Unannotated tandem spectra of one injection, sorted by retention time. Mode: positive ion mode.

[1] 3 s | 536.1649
518.769:100 / 280.997:50 / 502.934:33 / 221.146:3 / 296.967:2

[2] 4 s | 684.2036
428.948:100 / 341.070:37 / 354.948:19 / 281.142:5 / 266.862:3 / 221.072:2 / 207.146:2

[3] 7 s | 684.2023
428.921:100 / 341.065:34 / 355.019:19 / 358.663:4 / 221.118:4 / 266.911:3 / 429.496:3

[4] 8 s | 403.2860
334.952:100 / 384.953:32 / 226.906:26 / 356.916:25 / 258.026:20 / 342.788:20 / 149.167:15 / 250.994:15 / 329.293:12 / 315.090:12

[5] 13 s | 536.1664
518.801:100 / 280.982:50 / 502.889:31 / 298.811:5 / 221.155:2 / 502.314:2

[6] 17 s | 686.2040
430.908:100 / 429.041:65 / 429.915:49 / 343.020:32 / 340.989:29 / 342.044:20 / 357.167:16 / 355.101:13 / 356.060:7 / 668.732:5

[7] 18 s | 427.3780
269.055:100 / 129.018:48 / 286.990:34 / 381.043:15 / 409.296:12 / 268.144:8 / 320.958:6 / 350.834:6 / 368.918:5 / 358.942:4

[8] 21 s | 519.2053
289.043:100 / 281.049:90 / 502.915:79 / 501.138:14 / 499.825:11 / 298.739:11 / 297.895:10 / 429.081:7 / 450.736:7 / 510.817:7

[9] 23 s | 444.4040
427.097:100 / 282.224:20 / 402.974:19 / 426.522:19 / 377.164:18 / 399.292:15 / 397.820:14 / 399.900:13 / 403.826:12 / 409.081:12

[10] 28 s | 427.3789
268.839:100 / 129.030:43 / 287.047:40 / 409.173:18 / 111.136:17 / 140.851:6 / 185.216:5 / 264.990:5 / 381.968:5 / 410.230:5

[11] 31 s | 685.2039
429.924:100 / 428.983:47 / 341.976:30 / 341.032:20 / 355.043:13 / 356.099:12 / 667.760:9 / 503.987:6 / 222.161:6 / 471.825:4

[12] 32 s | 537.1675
519.772:100 / 504.023:42 / 282.016:25 / 280.971:20 / 503.254:3 / 222.176:2

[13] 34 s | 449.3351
236.145:100 / 433.077:47 / 431.190:18 / 362.747:14 / 430.136:9 / 351.407:5 / 420.682:4 / 413.182:2

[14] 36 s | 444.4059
427.122:100 / 386.361:26 / 426.263:20 / 412.117:15 / 427.656:13 / 221.195:12 / 282.050:11 / 385.309:9 / 386.957:5 / 158.091:3

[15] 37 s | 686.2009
430.953:100 / 428.969:51 / 429.970:47 / 341.119:21 / 343.039:17 / 355.006:14 / 356.003:12 / 357.125:10 / 341.956:8 / 505.015:4

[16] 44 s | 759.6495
281.136:100 / 282.042:58 / 503.915:54 / 430.137:44 / 342.033:16 / 429.080:15 / 355.156:14 / 268.011:10 / 356.169:9 / 502.947:9

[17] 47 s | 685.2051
429.949:100 / 428.966:57 / 341.050:27 / 342.048:26 / 355.044:14 / 356.110:14 / 266.911:8 / 666.462:4 / 282.148:3 / 207.175:3

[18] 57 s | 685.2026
429.945:100 / 429.001:70 / 342.022:40 / 341.069:29 / 356.100:20 / 355.007:9 / 268.036:6 / 267.187:5 / 221.280:4 / 222.220:3

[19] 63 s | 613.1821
357.987:100 / 356.985:77 / 356.101:53 / 354.957:24 / 223.233:11 / 268.186:8 / 281.852:7 / 283.834:7 / 267.109:6 / 282.817:5

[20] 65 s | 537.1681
519.818:100 / 503.809:44 / 282.109:38 / 281.004:25 / 518.924:4 / 502.892:3 / 298.675:2

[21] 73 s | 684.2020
428.963:100 / 340.976:34 / 355.118:19 / 266.891:5 / 221.115:4 / 281.122:4 / 207.150:3

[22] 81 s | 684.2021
428.937:100 / 341.056:31 / 355.148:21 / 281.168:3 / 429.467:3 / 267.020:3 / 221.136:3 / 325.041:2 / 207.042:2 / 666.653:2

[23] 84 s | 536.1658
518.760:100 / 280.976:49 / 502.862:40 / 221.180:3

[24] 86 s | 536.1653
518.776:100 / 280.998:56 / 502.829:41 / 298.728:5 / 221.177:3 / 322.902:2 / 518.052:2

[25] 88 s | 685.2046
429.934:100 / 428.947:65 / 341.976:31 / 341.029:29 / 355.015:16 / 356.058:14 / 282.045:6 / 267.123:4 / 221.973:4 / 667.865:4

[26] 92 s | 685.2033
429.935:100 / 429.010:62 / 342.053:23 / 340.928:21 / 356.071:16 / 667.831:8 / 355.036:8 / 221.223:4 / 282.140:4 / 446.135:3

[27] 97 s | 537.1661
519.818:100 / 504.026:31 / 282.097:31 / 281.001:19 / 518.902:4 / 503.288:2

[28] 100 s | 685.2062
429.934:100 / 429.050:56 / 342.035:28 / 341.088:19 / 356.133:11 / 355.175:11 / 267.001:4 / 221.051:4 / 578.091:3 / 651.721:3

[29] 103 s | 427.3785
268.942:100 / 286.992:42 / 129.036:40 / 111.108:14 / 409.395:6 / 251.285:5 / 380.939:3 / 290.763:3 / 368.021:3 / 140.914:2

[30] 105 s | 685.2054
429.961:100 / 428.991:58 / 341.044:39 / 341.941:22 / 356.109:13 / 355.123:9 / 221.140:7 / 281.057:7 / 667.971:4 / 207.206:4

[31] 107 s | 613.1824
358.118:100 / 356.988:74 / 355.997:73 / 355.030:33 / 269.099:13 / 372.269:12 / 222.135:9 / 221.228:8 / 373.998:8 / 268.082:7

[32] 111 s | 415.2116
119.132:100 / 326.997:16 / 295.045:11 / 127.149:5 / 277.073:5 / 133.163:5 / 278.872:3 / 357.149:2 / 151.135:2 / 288.959:2

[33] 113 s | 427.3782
268.771:100 / 287.139:63 / 129.103:47 / 269.314:19 / 409.312:18 / 315.150:5 / 141.091:3 / 278.994:3 / 366.777:2 / 369.408:2

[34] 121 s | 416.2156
119.111:100 / 371.107:51 / 328.034:19 / 296.178:16 / 398.956:11 / 369.874:8 / 127.085:7 / 236.100:5 / 398.139:5 / 133.137:5

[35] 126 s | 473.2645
404.806:100 / 428.134:56 / 427.122:50 / 336.989:23 / 414.771:20 / 327.078:20 / 278.963:17 / 417.370:16 / 276.761:11 / 340.321:9

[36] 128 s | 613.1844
356.988:100 / 358.112:80 / 356.032:55 / 355.148:16 / 282.999:12 / 580.047:11 / 280.879:9 / 374.100:8 / 270.070:6 / 566.650:5

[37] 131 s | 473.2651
427.136:100 / 428.218:84 / 404.676:77 / 259.915:39 / 455.791:32 / 388.914:24 / 405.224:21 / 405.862:21 / 415.133:18 / 417.323:18

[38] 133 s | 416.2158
119.091:100 / 120.105:68 / 370.878:29 / 296.124:14 / 328.074:10 / 295.023:9 / 398.138:5 / 134.069:5 / 278.137:4 / 127.134:4

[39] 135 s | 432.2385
415.075:100 / 387.092:58 / 344.092:26 / 341.988:14 / 372.112:10 / 343.094:10 / 363.824:8 / 219.080:6 / 355.959:5 / 373.135:4

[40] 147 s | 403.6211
334.838:100 / 385.153:29 / 345.053:29 / 357.103:23 / 328.993:20 / 252.914:14 / 277.086:13 / 226.810:12 / 190.042:12 / 250.956:10

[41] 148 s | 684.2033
428.927:100 / 340.953:39 / 354.917:21 / 221.139:5 / 281.146:4 / 445.055:3 / 267.087:3

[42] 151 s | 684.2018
428.941:100 / 341.065:38 / 354.991:20 / 267.005:5 / 281.075:4 / 221.132:3 / 224.966:2 / 445.051:2

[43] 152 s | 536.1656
518.782:100 / 281.015:51 / 502.857:34

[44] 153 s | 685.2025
430.050:100 / 429.009:65 / 356.053:24 / 341.981:22 / 341.013:21 / 355.061:11 / 266.758:5 / 444.952:4 / 616.885:4 / 281.007:3

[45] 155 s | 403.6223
335.013:100 / 358.255:18 / 385.074:15 / 258.189:12 / 362.131:7 / 335.911:7 / 385.949:7 / 287.761:6 / 292.953:6 / 327.136:6

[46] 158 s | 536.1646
518.772:100 / 281.018:55 / 502.826:36 / 298.800:4 / 221.109:2

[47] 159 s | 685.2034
429.941:100 / 428.992:79 / 342.044:51 / 340.955:37 / 355.991:20 / 355.005:16 / 667.930:9 / 267.184:7 / 445.899:6 / 281.246:4

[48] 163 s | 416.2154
119.112:100 / 370.975:28 / 296.149:20 / 328.085:7 / 277.894:6 / 295.140:5 / 127.168:5 / 398.087:4 / 347.715:3 / 380.043:3

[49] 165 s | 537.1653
519.781:100 / 503.885:38 / 282.026:29 / 281.025:28 / 468.842:4 / 520.387:3

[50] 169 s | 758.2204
281.013:100 / 502.839:29 / 429.040:22 / 221.048:12 / 355.053:9 / 341.114:9 / 415.099:4 / 632.085:4 / 295.133:2 / 283.053:2

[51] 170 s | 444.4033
427.232:100 / 376.048:47 / 230.890:36 / 376.927:25 / 384.099:16 / 426.055:16 / 398.004:12 / 308.769:9 / 246.955:9 / 399.316:9

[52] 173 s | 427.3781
268.948:100 / 129.061:41 / 286.918:34 / 111.115:21 / 141.077:7 / 315.189:7 / 358.832:6 / 185.182:5 / 382.766:4 / 215.125:4

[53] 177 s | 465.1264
447.997:100 / 396.898:55 / 418.996:37 / 171.203:36 / 447.140:24 / 377.351:19 / 380.201:13 / 319.097:10 / 251.141:7 / 302.956:6

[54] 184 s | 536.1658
518.764:100 / 281.001:46 / 502.841:38 / 298.875:2

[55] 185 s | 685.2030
429.953:100 / 428.948:59 / 356.034:24 / 341.118:21 / 342.068:17 / 355.084:13 / 616.841:9 / 667.903:7 / 325.076:5 / 222.113:4

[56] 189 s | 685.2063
430.004:100 / 428.969:72 / 341.112:34 / 342.059:24 / 355.111:23 / 266.981:11 / 356.093:9 / 616.803:6 / 489.974:6 / 222.170:5

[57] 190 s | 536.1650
518.755:100 / 281.013:54 / 502.825:37 / 298.746:5 / 518.041:3 / 221.128:3

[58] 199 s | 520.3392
502.283:100 / 184.137:45 / 503.957:10 / 282.073:5 / 281.228:3 / 503.104:3

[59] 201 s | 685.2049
429.934:100 / 429.004:71 / 341.964:33 / 341.044:28 / 356.020:20 / 355.088:16 / 222.127:5 / 548.787:4 / 667.651:4 / 666.664:3

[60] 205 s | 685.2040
429.955:100 / 429.004:60 / 341.909:36 / 341.053:26 / 355.188:20 / 355.988:18 / 616.661:7 / 281.150:4 / 221.224:4 / 282.083:2

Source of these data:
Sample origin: Mus musculus
Acquired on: LTQ-FT Thermo Scientific
Preparation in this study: Lipid droplets isolated from mouse liver, lipids extracted, diluted 1:50 for TG and 1:3 for phospholipids; reverse-phase C18 UHPLC (Hypersil GOLD) with positive ESI on LTQ-FT Ultra.
Material: hepatocyte lipid droplets
Method: TG positive mode LC-MS, LTQ ion trap
Genotype: wild type
Treatment: fed normal chow diet
Title: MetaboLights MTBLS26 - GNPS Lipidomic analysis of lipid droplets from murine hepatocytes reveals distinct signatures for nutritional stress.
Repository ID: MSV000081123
